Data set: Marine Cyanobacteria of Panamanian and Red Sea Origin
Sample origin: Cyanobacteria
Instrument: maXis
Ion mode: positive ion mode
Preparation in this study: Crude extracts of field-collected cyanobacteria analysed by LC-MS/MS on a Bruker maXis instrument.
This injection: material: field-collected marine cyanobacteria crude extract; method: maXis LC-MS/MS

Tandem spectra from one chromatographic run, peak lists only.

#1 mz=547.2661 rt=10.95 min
133.0616 = 2, 139.0735 = 2, 161.0578 = 2, 183.0654 = 3, 185.0802 = 3, 207.0651 = 7, 225.0745 = 5, 379.2092 = 3, 434.2520 = 4, 437.2125 = 3, 445.2017 = 3, 446.2032 = 3, 447.2517 = 6, 448.2513 = 3, 459.2180 = 14, 460.2221 = 7, 461.2271 = 2, 473.2321 = 4, 474.2375 = 11, 475.2444 = 7, 475.2880 = 2, 489.3215 = 3, 518.2325 = 3, 519.2723 = 12, 520.2786 = 6, 521.2588 = 3, 544.3571 = 2, 547.2702 = 100

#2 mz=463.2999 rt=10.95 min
141.9854 = 2, 208.1460 = 2, 269.2076 = 2, 281.1449 = 2, 329.6774 = 1, 334.1690 = 1, 351.1725 = 4, 352.1833 = 1, 382.3565 = 1, 427.3538 = 1, 433.2081 = 2, 461.3491 = 1, 461.4812 = 3, 463.3043 = 100

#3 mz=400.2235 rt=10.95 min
151.0139 = 5, 173.0415 = 5, 175.1720 = 4, 197.1227 = 3, 201.0701 = 4, 215.0855 = 4, 235.0332 = 4, 245.1186 = 3, 249.0796 = 3, 259.1337 = 4, 271.1458 = 3, 297.1667 = 4, 299.1791 = 45, 300.1814 = 13, 301.1759 = 19, 302.1804 = 11, 327.1721 = 22, 328.1776 = 5, 329.1713 = 6, 330.1742 = 5, 345.1812 = 3, 347.1810 = 7, 372.1946 = 4, 373.2161 = 100, 374.2199 = 27, 375.2159 = 41, 376.2183 = 16, 400.2264 = 65

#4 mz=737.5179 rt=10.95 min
117.0963 = 2, 154.0325 = 2, 181.0830 = 2, 280.1585 = 3, 288.1222 = 2, 294.1490 = 2, 299.1758 = 3, 327.1752 = 2, 373.2167 = 100, 373.3218 = 2, 374.2186 = 19, 375.2141 = 40, 376.2166 = 3, 400.2274 = 78, 401.2298 = 25, 402.2242 = 42, 403.2280 = 8, 404.2379 = 3, 450.7198 = 2, 480.2549 = 3, 482.3166 = 2, 612.3408 = 2, 633.9714 = 2, 654.4540 = 5, 734.4503 = 2, 734.5554 = 2, 735.4751 = 2, 735.5177 = 3

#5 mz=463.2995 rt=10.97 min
113.0611 = 1, 134.0515 = 1, 141.0554 = 2, 157.0537 = 1, 211.1611 = 1, 223.0909 = 1, 227.1986 = 1, 241.9499 = 1, 271.1901 = 1, 277.1019 = 1, 295.1152 = 1, 311.2303 = 1, 351.1755 = 2, 352.1792 = 1, 357.6895 = 1, 407.2390 = 1, 460.8053 = 1, 461.4873 = 1, 463.3025 = 100

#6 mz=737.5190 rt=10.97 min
227.1966 = 2, 299.1732 = 2, 349.2132 = 2, 370.1882 = 2, 373.2166 = 98, 374.2184 = 26, 375.2136 = 42, 376.2204 = 12, 377.2179 = 4, 400.2266 = 100, 401.2306 = 21, 402.2263 = 50, 403.2258 = 7, 404.2433 = 2, 542.3336 = 2, 734.5421 = 3, 735.4626 = 3, 737.5178 = 3

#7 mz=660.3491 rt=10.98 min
122.0986 = 8, 147.1191 = 7, 182.1070 = 11, 183.0907 = 6, 252.0895 = 6, 278.2065 = 6, 283.2013 = 7, 329.1614 = 7, 359.2560 = 7, 379.1526 = 6, 419.2097 = 6, 433.2021 = 8, 463.2448 = 6, 471.3488 = 6, 475.2509 = 7, 483.3591 = 8, 489.2758 = 8, 491.2594 = 9, 517.2670 = 10, 551.2933 = 7, 618.3371 = 6, 620.4142 = 6, 632.3591 = 8, 657.3385 = 9, 657.4505 = 8, 658.4252 = 9, 658.4877 = 7, 660.3526 = 100

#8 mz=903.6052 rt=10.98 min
173.0988 = 3, 199.0654 = 3, 351.1791 = 7, 352.1862 = 3, 416.2156 = 2, 459.3448 = 4, 463.3038 = 100, 464.3058 = 34, 465.3104 = 13, 466.3161 = 6, 503.2579 = 3, 517.2365 = 2, 531.2487 = 2, 535.2703 = 4, 551.2573 = 4, 591.3423 = 3, 592.2768 = 5, 603.3853 = 3, 605.2898 = 3, 620.2158 = 2, 623.2757 = 2, 624.3026 = 4, 626.2769 = 3, 819.4730 = 3, 899.6915 = 3, 900.5790 = 3, 901.5859 = 7, 901.6618 = 2

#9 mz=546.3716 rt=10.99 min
134.0946 = 11, 137.0601 = 12, 165.0525 = 13, 183.0654 = 18, 205.0412 = 9, 207.0658 = 9, 225.0775 = 14, 243.0883 = 8, 265.0687 = 15, 329.1888 = 9, 377.1932 = 15, 432.2339 = 18, 434.2480 = 21, 435.2593 = 14, 437.2039 = 13, 438.2012 = 11, 447.2621 = 9, 448.2326 = 8, 459.2177 = 19, 464.2161 = 17, 487.2415 = 10, 489.3179 = 9, 490.3202 = 9, 519.2752 = 14, 531.2303 = 8, 544.3583 = 37, 544.4541 = 10, 546.3745 = 100

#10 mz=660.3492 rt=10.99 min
149.0939 = 7, 181.1016 = 7, 228.1399 = 6, 239.9397 = 7, 266.1842 = 7, 307.2252 = 7, 383.2078 = 8, 401.2191 = 7, 460.2310 = 7, 461.2325 = 8, 462.2276 = 17, 473.3752 = 7, 475.2466 = 8, 476.2567 = 10, 495.2005 = 7, 517.2548 = 29, 518.2642 = 6, 600.4246 = 8, 629.8759 = 8, 632.3533 = 9, 639.4459 = 9, 657.3521 = 7, 657.4017 = 9, 657.4628 = 15, 657.5035 = 8, 658.4397 = 9, 658.5035 = 8, 660.3535 = 100

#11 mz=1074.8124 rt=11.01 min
105.0706 = 5, 110.9129 = 4, 215.1415 = 6, 373.2162 = 27, 374.2188 = 11, 375.2149 = 22, 400.2250 = 100, 401.2264 = 29, 402.2236 = 33, 403.2309 = 17, 464.2932 = 4, 535.2902 = 4, 544.3418 = 5, 546.3751 = 7, 547.3803 = 5, 549.2568 = 7, 549.3406 = 10, 550.3457 = 4, 551.2782 = 4, 551.3546 = 7, 564.3629 = 4, 591.3839 = 5, 637.3868 = 7, 737.5266 = 23, 738.5307 = 8, 739.5255 = 17, 740.5371 = 8, 1072.6501 = 4

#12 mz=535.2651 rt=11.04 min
177.1042 = 7, 220.1002 = 10, 232.0591 = 8, 241.2241 = 6, 248.0585 = 9, 265.0988 = 8, 266.1360 = 8, 299.1708 = 8, 304.1168 = 10, 307.1098 = 7, 324.1505 = 8, 360.1867 = 7, 389.1825 = 6, 405.2146 = 12, 433.1963 = 7, 435.2535 = 22, 436.2635 = 8, 447.1633 = 7, 447.2169 = 12, 448.2124 = 15, 462.2512 = 6, 464.2734 = 6, 507.2763 = 50, 508.2756 = 10, 532.4885 = 13, 533.2528 = 15, 533.4552 = 11, 535.2687 = 100

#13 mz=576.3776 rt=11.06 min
131.0883 = 16, 157.1013 = 10, 197.1199 = 14, 220.1370 = 9, 239.1684 = 15, 246.1879 = 13, 277.2238 = 17, 294.2173 = 16, 321.2337 = 17, 353.1181 = 11, 375.2037 = 11, 389.9555 = 13, 467.2622 = 26, 477.2286 = 55, 478.2229 = 10, 491.2533 = 14, 517.2607 = 13, 549.2564 = 10, 550.2581 = 100, 551.2580 = 28, 552.2752 = 10, 557.4026 = 10, 558.4036 = 11, 558.4656 = 18, 561.4774 = 10, 573.4169 = 11, 574.3952 = 21, 576.3817 = 42

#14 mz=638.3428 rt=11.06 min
434.2426 = 3, 435.2475 = 2, 447.2193 = 5, 459.2156 = 2, 461.2333 = 5, 462.2397 = 7, 463.2433 = 2, 473.2320 = 2, 475.2496 = 6, 476.2512 = 2, 503.2449 = 1, 517.2596 = 9, 518.2630 = 4, 545.2542 = 12, 546.2571 = 8, 559.2692 = 3, 560.2729 = 2, 565.2774 = 2, 573.2488 = 5, 574.2546 = 2, 596.3358 = 3, 610.3539 = 14, 611.3567 = 5, 619.2902 = 3, 620.3279 = 2, 621.3369 = 2, 636.3277 = 2, 638.3481 = 100

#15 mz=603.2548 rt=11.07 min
185.1388 = 10, 269.1717 = 9, 324.2834 = 8, 391.2111 = 9, 431.2105 = 11, 442.2604 = 10, 445.8521 = 12, 460.2744 = 9, 461.2273 = 9, 471.2147 = 16, 485.2318 = 11, 487.2406 = 11, 503.3302 = 13, 506.3007 = 10, 515.9362 = 9, 516.2164 = 12, 530.2380 = 14, 544.2417 = 10, 545.2422 = 15, 547.2688 = 74, 547.4102 = 12, 548.2689 = 19, 579.2899 = 13, 584.4832 = 10, 586.4636 = 12, 588.5004 = 14, 601.4650 = 65, 603.2607 = 100

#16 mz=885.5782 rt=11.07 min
100.1116 = 7, 108.0869 = 7, 201.1557 = 7, 270.1940 = 10, 333.1823 = 8, 349.1016 = 8, 352.2284 = 6, 413.2692 = 11, 479.3009 = 7, 524.3320 = 7, 524.4230 = 9, 533.2601 = 20, 534.2500 = 16, 535.2579 = 6, 536.2761 = 5, 550.2521 = 8, 595.7822 = 6, 606.2820 = 12, 607.2912 = 52, 608.2985 = 12, 609.2764 = 6, 609.3220 = 6, 610.2700 = 5, 794.9724 = 8, 881.5490 = 5, 882.5778 = 9, 883.5308 = 100, 885.5862 = 53

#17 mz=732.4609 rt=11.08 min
175.1329 = 15, 233.1737 = 16, 254.1529 = 11, 264.1669 = 12, 272.1599 = 18, 288.1628 = 13, 305.2419 = 11, 306.1700 = 24, 318.1709 = 9, 324.1809 = 11, 328.1533 = 11, 346.1673 = 24, 347.1638 = 9, 373.2164 = 15, 400.2296 = 15, 463.3302 = 10, 498.2840 = 13, 531.7952 = 9, 554.3593 = 9, 558.3073 = 19, 610.4111 = 12, 619.3389 = 11, 670.4294 = 28, 671.4198 = 9, 672.4292 = 20, 730.4509 = 100, 730.5305 = 13, 732.4664 = 70

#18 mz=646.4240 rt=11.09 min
205.0880 = 11, 207.1420 = 8, 223.0938 = 10, 228.1393 = 14, 229.1231 = 14, 234.1464 = 18, 260.1276 = 10, 261.1078 = 8, 262.1439 = 17, 280.1530 = 13, 281.1629 = 8, 283.1194 = 12, 302.1402 = 11, 317.2335 = 9, 320.1443 = 20, 415.2764 = 8, 472.2689 = 11, 474.2773 = 21, 477.2391 = 9, 534.3060 = 8, 535.3161 = 8, 584.3879 = 24, 585.3853 = 8, 586.4059 = 15, 587.4100 = 10, 643.4634 = 8, 644.4130 = 93, 646.4305 = 100

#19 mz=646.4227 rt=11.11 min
205.0835 = 6, 207.1364 = 6, 216.0981 = 5, 223.0950 = 8, 228.1363 = 6, 234.1469 = 18, 235.1521 = 6, 241.1057 = 9, 246.1466 = 9, 256.1299 = 5, 262.1410 = 5, 274.1426 = 5, 280.1515 = 8, 283.1157 = 5, 320.1478 = 11, 417.2234 = 8, 472.2613 = 14, 474.2784 = 11, 529.3563 = 5, 532.2833 = 5, 533.2927 = 6, 534.3009 = 9, 584.3849 = 9, 586.4072 = 12, 589.3702 = 7, 643.4840 = 6, 644.4118 = 69, 646.4263 = 100

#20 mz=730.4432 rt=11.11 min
256.1651 = 8, 260.1629 = 10, 261.1695 = 7, 272.1633 = 8, 282.1466 = 9, 283.1587 = 6, 300.1589 = 10, 306.1732 = 9, 318.1681 = 13, 328.1524 = 8, 329.1517 = 5, 346.1618 = 25, 364.1953 = 6, 402.2319 = 5, 420.2465 = 6, 498.2736 = 9, 558.3061 = 12, 560.3146 = 6, 610.4065 = 13, 611.4119 = 6, 612.4184 = 6, 614.3672 = 6, 618.3251 = 7, 670.4246 = 21, 671.4302 = 6, 672.4427 = 14, 727.4904 = 9, 730.4491 = 100

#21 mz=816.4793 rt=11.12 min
157.0982 = 10, 213.1218 = 11, 269.1549 = 15, 281.1503 = 15, 308.1631 = 16, 326.1711 = 15, 331.2402 = 10, 332.1789 = 16, 344.1865 = 12, 350.1958 = 11, 354.1647 = 21, 372.1809 = 17, 390.1884 = 24, 447.2213 = 9, 535.2762 = 15, 536.2725 = 16, 543.2758 = 11, 550.2496 = 13, 640.3611 = 11, 653.0049 = 10, 756.4628 = 18, 757.4704 = 14, 758.4855 = 11, 812.5175 = 12, 813.5419 = 11, 813.5871 = 23, 814.5710 = 19, 816.4830 = 100

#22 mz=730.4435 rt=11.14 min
243.1507 = 4, 254.1541 = 7, 260.1644 = 11, 272.1654 = 9, 282.1497 = 8, 300.1592 = 14, 301.1625 = 6, 306.1680 = 17, 318.1719 = 6, 328.1530 = 5, 346.1651 = 8, 347.1639 = 8, 374.2361 = 4, 498.2789 = 4, 500.2993 = 4, 558.3038 = 8, 560.3221 = 5, 561.3295 = 4, 610.3966 = 8, 611.4227 = 4, 612.4309 = 4, 614.3691 = 7, 620.3431 = 5, 670.4307 = 14, 671.4310 = 8, 672.4416 = 10, 673.4524 = 6, 730.4485 = 100

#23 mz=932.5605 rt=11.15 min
342.1984 = 3, 365.1950 = 6, 366.1976 = 4, 393.1551 = 4, 432.2133 = 3, 466.2525 = 3, 477.3167 = 100, 477.3936 = 4, 478.3211 = 38, 479.2052 = 3, 479.3223 = 5, 480.3248 = 3, 531.2256 = 3, 538.3878 = 3, 549.2358 = 4, 563.3655 = 4, 578.3992 = 3, 594.1749 = 4, 662.3143 = 4, 721.4595 = 4, 820.4428 = 3, 823.9768 = 3, 850.4848 = 3, 872.5406 = 4, 873.5565 = 3, 929.6998 = 3, 930.5458 = 4, 930.6463 = 3

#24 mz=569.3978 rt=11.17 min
119.0478 = 8, 133.0669 = 14, 135.0783 = 17, 153.0565 = 9, 161.0614 = 19, 163.0724 = 23, 179.0680 = 16, 181.0501 = 69, 189.0547 = 6, 191.0678 = 12, 207.0671 = 34, 209.0807 = 8, 224.0968 = 8, 235.0606 = 43, 237.1480 = 9, 253.0697 = 100, 254.0714 = 13, 271.0856 = 10, 284.1191 = 8, 309.1352 = 17, 327.1420 = 31, 328.1473 = 12, 384.2038 = 7, 482.2054 = 7, 541.2113 = 7, 566.3705 = 7, 567.4384 = 8, 567.5002 = 7

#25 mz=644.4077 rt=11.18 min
207.1371 = 5, 216.1027 = 5, 223.0969 = 10, 228.1410 = 5, 234.1493 = 22, 246.1467 = 8, 256.1352 = 13, 257.1379 = 5, 262.1425 = 15, 274.1427 = 10, 280.1536 = 19, 292.1545 = 5, 320.1507 = 12, 445.2525 = 5, 472.2640 = 16, 473.2697 = 8, 474.2791 = 12, 475.2865 = 5, 477.3162 = 7, 528.3267 = 9, 532.2872 = 8, 534.3018 = 8, 584.3893 = 24, 585.3969 = 9, 586.4042 = 9, 587.4101 = 4, 641.4490 = 6, 644.4135 = 100

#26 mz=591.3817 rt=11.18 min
148.1226 = 2, 150.1182 = 2, 177.0856 = 3, 249.1424 = 2, 253.0756 = 2, 278.2793 = 2, 279.0843 = 3, 280.0970 = 2, 296.2558 = 3, 303.1329 = 2, 358.2086 = 2, 367.1321 = 6, 369.1505 = 2, 423.1932 = 2, 476.7744 = 3, 479.2657 = 10, 480.2681 = 3, 517.3025 = 2, 517.3692 = 2, 526.4745 = 2, 535.3187 = 3, 549.3894 = 2, 561.4210 = 2, 588.4257 = 2, 588.5220 = 2, 589.3823 = 3, 589.4504 = 3, 591.3871 = 100

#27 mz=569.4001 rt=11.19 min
93.0700 = 7, 135.0806 = 15, 145.0661 = 8, 153.0551 = 9, 161.0575 = 17, 163.0750 = 22, 179.0692 = 15, 181.0501 = 46, 181.0883 = 25, 189.0531 = 7, 207.0649 = 30, 208.0685 = 8, 209.0793 = 18, 223.0998 = 10, 225.0742 = 12, 235.0598 = 36, 253.0708 = 100, 254.0720 = 22, 255.0737 = 9, 271.0772 = 28, 283.1184 = 11, 309.1340 = 33, 311.3022 = 8, 327.1442 = 30, 328.1470 = 9, 439.2686 = 7, 566.3776 = 14, 567.4664 = 8

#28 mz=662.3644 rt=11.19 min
182.0839 = 4, 251.1450 = 5, 313.2780 = 5, 339.1588 = 6, 353.2088 = 7, 383.1478 = 4, 433.1964 = 7, 433.2363 = 4, 434.2029 = 5, 447.2134 = 6, 448.2687 = 5, 461.2349 = 13, 462.2370 = 8, 465.3278 = 7, 466.3432 = 4, 475.2439 = 6, 487.3109 = 7, 517.2588 = 7, 518.2779 = 5, 535.2750 = 6, 577.4463 = 5, 600.4296 = 4, 618.3979 = 5, 634.3663 = 14, 635.3777 = 4, 659.4585 = 12, 660.4606 = 11, 662.3692 = 100

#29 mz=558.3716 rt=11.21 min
105.0688 = 3, 151.0734 = 4, 179.0695 = 8, 181.1198 = 11, 197.0815 = 5, 206.1159 = 4, 208.1367 = 8, 236.1263 = 10, 237.1296 = 4, 254.1336 = 5, 272.1371 = 3, 273.1278 = 4, 274.1040 = 5, 276.1190 = 4, 316.1101 = 3, 334.1290 = 9, 336.1399 = 7, 337.1444 = 3, 371.2399 = 3, 372.1841 = 3, 386.2221 = 3, 388.2462 = 6, 390.2646 = 3, 446.2507 = 20, 447.2500 = 7, 448.2673 = 12, 500.3710 = 5, 558.3760 = 100

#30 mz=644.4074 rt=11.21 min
187.0734 = 4, 205.0885 = 5, 217.1378 = 5, 223.0953 = 9, 228.1381 = 7, 229.1209 = 5, 234.1467 = 10, 246.1477 = 5, 260.1283 = 8, 262.1456 = 10, 280.1555 = 15, 362.1574 = 4, 389.2038 = 4, 416.1987 = 4, 472.2638 = 8, 473.2666 = 6, 474.2800 = 15, 477.3204 = 8, 478.3266 = 6, 533.2951 = 4, 534.3146 = 5, 534.3238 = 4, 584.3910 = 14, 585.3910 = 5, 586.4043 = 17, 641.4442 = 9, 642.4454 = 4, 644.4129 = 100

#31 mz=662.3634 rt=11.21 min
250.2568 = 3, 251.1358 = 3, 371.1978 = 3, 448.2215 = 3, 461.2337 = 9, 462.2372 = 6, 463.2450 = 3, 475.2459 = 3, 491.2791 = 4, 495.2483 = 3, 517.2605 = 15, 518.2700 = 7, 519.2699 = 3, 535.2712 = 3, 551.2591 = 3, 574.3121 = 2, 575.2534 = 3, 588.3431 = 2, 603.3956 = 5, 629.1584 = 3, 634.3629 = 8, 635.3736 = 5, 644.3409 = 4, 659.4605 = 16, 660.2650 = 3, 660.3999 = 4, 660.4650 = 4, 662.3688 = 100

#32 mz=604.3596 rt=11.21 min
205.1225 = 2, 215.1063 = 2, 240.1620 = 3, 253.1642 = 2, 313.2714 = 2, 366.1989 = 2, 431.2411 = 2, 433.1974 = 2, 433.2305 = 2, 447.2196 = 7, 447.2695 = 2, 461.2292 = 3, 462.2393 = 3, 475.2482 = 5, 476.2501 = 2, 489.2645 = 2, 491.2690 = 2, 499.2509 = 2, 517.2614 = 5, 543.3681 = 2, 562.3480 = 3, 576.3749 = 13, 576.4296 = 2, 577.3743 = 4, 587.4612 = 2, 601.4279 = 3, 602.4456 = 3, 604.3648 = 100

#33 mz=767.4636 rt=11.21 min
146.1164 = 12, 147.1191 = 15, 171.1158 = 10, 175.1069 = 9, 184.0742 = 17, 205.1328 = 9, 216.1525 = 10, 313.2732 = 29, 314.2707 = 13, 335.2548 = 8, 489.2404 = 40, 490.2450 = 16, 519.2856 = 20, 541.4425 = 8, 549.2518 = 8, 585.4445 = 26, 586.4491 = 19, 603.4686 = 11, 620.4884 = 8, 703.4293 = 13, 705.4429 = 12, 733.4890 = 8, 763.4576 = 21, 763.9243 = 9, 764.4519 = 23, 765.4744 = 23, 765.5751 = 17, 767.4667 = 100

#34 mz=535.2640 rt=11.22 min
163.1114 = 7, 168.1009 = 7, 175.1142 = 8, 178.0557 = 7, 179.1043 = 9, 202.1197 = 9, 204.1412 = 9, 206.1206 = 17, 208.1327 = 9, 213.7672 = 8, 234.1123 = 22, 235.1167 = 8, 236.1279 = 10, 254.1355 = 30, 276.1235 = 27, 277.1268 = 9, 294.1313 = 7, 350.2009 = 13, 434.3453 = 7, 435.2481 = 14, 447.2186 = 13, 448.2219 = 10, 507.2698 = 8, 515.4059 = 8, 517.2607 = 7, 532.2891 = 7, 532.4769 = 11, 535.2677 = 100

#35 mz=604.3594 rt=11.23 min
215.1014 = 1, 251.1538 = 1, 433.1968 = 2, 433.2319 = 2, 434.2018 = 1, 434.2398 = 2, 435.2540 = 1, 447.2150 = 4, 448.2186 = 2, 448.2528 = 2, 460.2178 = 1, 461.2315 = 6, 462.2384 = 5, 463.2424 = 3, 475.2468 = 7, 476.2514 = 3, 489.2649 = 2, 517.2584 = 8, 518.2628 = 3, 519.2827 = 1, 547.2714 = 3, 562.3524 = 4, 576.3704 = 10, 577.3732 = 4, 578.3731 = 2, 586.3527 = 4, 587.3527 = 2, 604.3640 = 100

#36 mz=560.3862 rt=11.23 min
151.0733 = 10, 161.0574 = 5, 162.1241 = 4, 169.0846 = 4, 179.0686 = 8, 180.1395 = 4, 190.1209 = 6, 197.0803 = 17, 206.1243 = 4, 218.1172 = 5, 236.1266 = 7, 239.0935 = 4, 267.0840 = 4, 278.1796 = 4, 296.1510 = 4, 305.1715 = 5, 322.1732 = 3, 334.1232 = 3, 369.2277 = 5, 388.2453 = 7, 446.2535 = 18, 448.2648 = 8, 500.3640 = 4, 501.3766 = 5, 557.4257 = 5, 558.3754 = 81, 558.4986 = 5, 560.3893 = 100

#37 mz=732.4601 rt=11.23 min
151.1115 = 7, 172.0874 = 8, 203.0867 = 7, 242.1547 = 9, 260.1630 = 14, 261.1616 = 9, 288.1575 = 13, 298.6857 = 8, 306.1699 = 24, 324.1896 = 9, 346.1680 = 11, 400.2332 = 9, 440.2672 = 9, 498.2887 = 8, 500.2939 = 7, 501.2917 = 8, 510.3898 = 8, 535.2664 = 19, 562.3124 = 15, 610.4074 = 7, 612.4219 = 10, 671.4700 = 7, 672.4493 = 12, 673.4400 = 12, 729.4379 = 7, 729.5347 = 10, 730.4493 = 37, 732.4658 = 100

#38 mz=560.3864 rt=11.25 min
107.0850 = 5, 135.0834 = 6, 151.0759 = 4, 161.0590 = 5, 162.1290 = 5, 179.0694 = 16, 190.1225 = 7, 197.0797 = 34, 208.1328 = 5, 218.1178 = 5, 236.1282 = 17, 254.1398 = 9, 274.1034 = 5, 276.1208 = 11, 305.1756 = 7, 334.1245 = 7, 386.2301 = 5, 388.2451 = 16, 389.2574 = 6, 443.3099 = 5, 446.2521 = 11, 447.2536 = 9, 448.2641 = 9, 500.3709 = 15, 501.3777 = 5, 557.4512 = 6, 558.3780 = 66, 560.3934 = 100

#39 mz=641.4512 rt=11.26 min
188.1434 = 34, 190.1588 = 18, 205.1227 = 18, 216.1408 = 27, 234.1499 = 31, 244.1308 = 22, 252.1526 = 18, 253.1442 = 19, 262.1446 = 45, 278.1367 = 36, 280.1540 = 47, 281.1416 = 20, 340.1695 = 25, 376.2151 = 19, 392.2694 = 16, 410.2846 = 18, 472.2632 = 21, 474.2780 = 46, 477.3192 = 100, 526.3787 = 20, 532.2950 = 25, 536.2810 = 17, 584.4017 = 21, 586.4071 = 30, 638.3591 = 26, 639.4316 = 38, 639.5352 = 23, 641.4527 = 64

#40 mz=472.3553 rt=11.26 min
76.9705 = 5, 97.0622 = 4, 105.8961 = 5, 107.0481 = 13, 123.1116 = 5, 125.0592 = 16, 135.0440 = 14, 153.0543 = 93, 154.0564 = 11, 169.0884 = 4, 171.0650 = 100, 171.0924 = 7, 172.0663 = 31, 189.0731 = 4, 283.1880 = 31, 285.1916 = 3, 361.2099 = 4, 395.3127 = 6, 396.3062 = 7, 409.3370 = 6, 456.3289 = 6, 469.3882 = 4, 470.4666 = 5

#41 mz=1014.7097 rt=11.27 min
163.1128 = 3, 171.0696 = 2, 197.0822 = 6, 198.0873 = 2, 254.1386 = 2, 477.3162 = 37, 478.3198 = 10, 500.3642 = 5, 501.3691 = 3, 558.3750 = 37, 559.3794 = 11, 560.3913 = 100, 561.3933 = 29, 562.4007 = 9, 563.3543 = 27, 564.3610 = 11, 565.3683 = 5

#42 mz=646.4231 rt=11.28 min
150.1273 = 3, 189.1265 = 3, 190.1559 = 3, 216.1386 = 14, 218.1528 = 5, 223.0954 = 3, 234.1482 = 13, 235.1353 = 6, 244.1336 = 10, 262.1437 = 19, 280.1537 = 21, 298.1667 = 4, 302.1342 = 6, 305.1705 = 3, 362.1586 = 6, 414.2620 = 10, 415.2640 = 3, 422.1709 = 3, 474.2812 = 20, 475.2854 = 6, 526.3873 = 10, 527.3874 = 5, 534.3033 = 4, 584.3854 = 4, 586.4067 = 28, 587.4106 = 8, 644.4083 = 9, 646.4293 = 100

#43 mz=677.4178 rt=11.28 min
233.0757 = 6, 236.1772 = 6, 246.1411 = 7, 255.1484 = 7, 261.0838 = 10, 279.0866 = 7, 280.1013 = 5, 361.2247 = 6, 391.2450 = 7, 393.3840 = 8, 414.7060 = 7, 443.4241 = 7, 473.8090 = 7, 505.2710 = 10, 506.2674 = 9, 547.2867 = 5, 549.2426 = 7, 550.2621 = 5, 597.2623 = 8, 617.4067 = 11, 619.4072 = 8, 674.4177 = 6, 674.4576 = 11, 675.2859 = 9, 675.3888 = 7, 675.4780 = 30, 675.5291 = 7, 677.4211 = 100

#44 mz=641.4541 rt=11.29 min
133.0632 = 17, 171.1145 = 17, 205.1381 = 20, 216.1375 = 34, 234.1467 = 22, 235.1318 = 24, 244.1336 = 30, 262.1453 = 40, 278.1355 = 16, 280.1555 = 100, 298.1646 = 33, 302.1369 = 15, 312.1653 = 17, 340.1736 = 30, 363.2584 = 20, 414.2647 = 16, 452.3007 = 18, 453.3103 = 17, 474.2874 = 21, 477.3209 = 22, 478.3213 = 19, 534.3118 = 15, 581.4318 = 21, 586.4033 = 49, 591.2747 = 15, 638.4761 = 17, 639.4981 = 15, 641.4536 = 45

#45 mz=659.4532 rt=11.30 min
118.0731 = 7, 233.0777 = 11, 252.1081 = 8, 269.1481 = 7, 306.1337 = 12, 333.1430 = 19, 334.1261 = 13, 353.2128 = 17, 357.2475 = 14, 382.1515 = 9, 417.2760 = 18, 461.2344 = 8, 463.2781 = 7, 465.3381 = 10, 475.2487 = 8, 477.3083 = 8, 489.2671 = 8, 517.2563 = 8, 535.2621 = 8, 547.3292 = 20, 575.3906 = 10, 598.4025 = 8, 599.4352 = 10, 657.2451 = 13, 657.4743 = 12, 657.4941 = 7, 657.5988 = 8, 659.4598 = 100

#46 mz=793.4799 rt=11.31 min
133.1042 = 8, 135.1172 = 6, 142.0872 = 7, 146.1123 = 8, 150.1351 = 8, 153.0568 = 6, 153.0884 = 6, 169.1156 = 7, 184.0732 = 10, 218.1568 = 6, 240.2048 = 6, 335.1815 = 8, 335.2471 = 7, 363.7515 = 6, 443.2684 = 6, 477.3213 = 8, 495.3130 = 6, 506.2215 = 6, 517.2769 = 55, 518.2778 = 11, 611.4595 = 7, 735.5236 = 7, 789.4955 = 6, 790.5373 = 8, 791.5008 = 8, 791.5385 = 13, 791.6248 = 6, 793.4874 = 100

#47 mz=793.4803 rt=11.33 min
91.0529 = 5, 133.1042 = 4, 161.1379 = 4, 185.0384 = 4, 227.1392 = 4, 243.0923 = 4, 253.1891 = 6, 260.2151 = 4, 282.2309 = 4, 286.1503 = 7, 296.2965 = 4, 440.2877 = 4, 477.3233 = 5, 491.2612 = 9, 516.2516 = 4, 517.2748 = 21, 518.2770 = 11, 530.3551 = 4, 568.4019 = 4, 568.4446 = 5, 595.2844 = 4, 618.5170 = 4, 753.5634 = 5, 790.5181 = 6, 790.5560 = 5, 791.0394 = 4, 791.5397 = 4, 793.4876 = 100

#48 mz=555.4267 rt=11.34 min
162.1272 = 15, 163.1129 = 18, 180.1444 = 13, 181.1203 = 11, 190.1224 = 32, 191.1051 = 12, 208.1347 = 27, 209.1296 = 12, 218.1195 = 15, 234.1095 = 31, 236.1264 = 77, 237.1327 = 22, 252.1242 = 25, 254.1384 = 100, 255.1414 = 16, 303.1572 = 17, 331.1591 = 11, 335.1935 = 11, 366.2645 = 56, 367.2649 = 12, 368.2677 = 11, 369.2262 = 23, 386.2215 = 18, 391.2847 = 26, 448.2661 = 11, 500.2194 = 11, 500.3686 = 29, 553.2778 = 13

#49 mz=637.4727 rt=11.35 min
223.1442 = 49, 251.1398 = 42, 269.1479 = 83, 271.1782 = 24, 280.1544 = 18, 289.1822 = 19, 305.1676 = 18, 311.1577 = 70, 317.1882 = 25, 335.2670 = 22, 353.2043 = 23, 363.2648 = 59, 381.2746 = 39, 423.2850 = 96, 424.2839 = 43, 425.2814 = 25, 441.2952 = 26, 442.2997 = 19, 465.3278 = 22, 477.3158 = 100, 507.3373 = 19, 525.3556 = 24, 526.3497 = 19, 553.4196 = 43, 562.2460 = 18, 577.4557 = 68, 578.4605 = 54, 634.4998 = 22

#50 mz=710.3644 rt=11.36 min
133.1133 = 6, 219.1152 = 6, 243.2068 = 8, 260.1347 = 6, 260.2387 = 7, 261.2342 = 7, 322.7547 = 6, 325.1380 = 6, 330.2077 = 7, 335.7566 = 7, 362.2148 = 7, 461.2348 = 7, 462.2406 = 8, 470.7432 = 6, 474.3747 = 8, 475.2486 = 14, 489.2681 = 7, 517.2613 = 24, 532.4694 = 12, 533.4832 = 13, 600.9504 = 6, 649.4630 = 6, 676.5300 = 6, 682.3769 = 17, 694.5371 = 12, 695.5169 = 7, 708.5757 = 10, 710.3673 = 100

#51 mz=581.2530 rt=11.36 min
193.1688 = 8, 238.1065 = 24, 312.2930 = 10, 320.2214 = 4, 340.3274 = 4, 368.2363 = 17, 369.2504 = 5, 447.2150 = 4, 461.2276 = 11, 480.2298 = 5, 480.3783 = 10, 493.2032 = 16, 494.2101 = 13, 518.3343 = 6, 533.2410 = 7, 534.2653 = 15, 535.2592 = 10, 538.2441 = 4, 551.2021 = 9, 552.2184 = 8, 553.2584 = 5, 554.2686 = 9, 565.2999 = 7, 578.3795 = 9, 579.2887 = 7, 579.3842 = 9, 579.4594 = 6, 581.2554 = 100
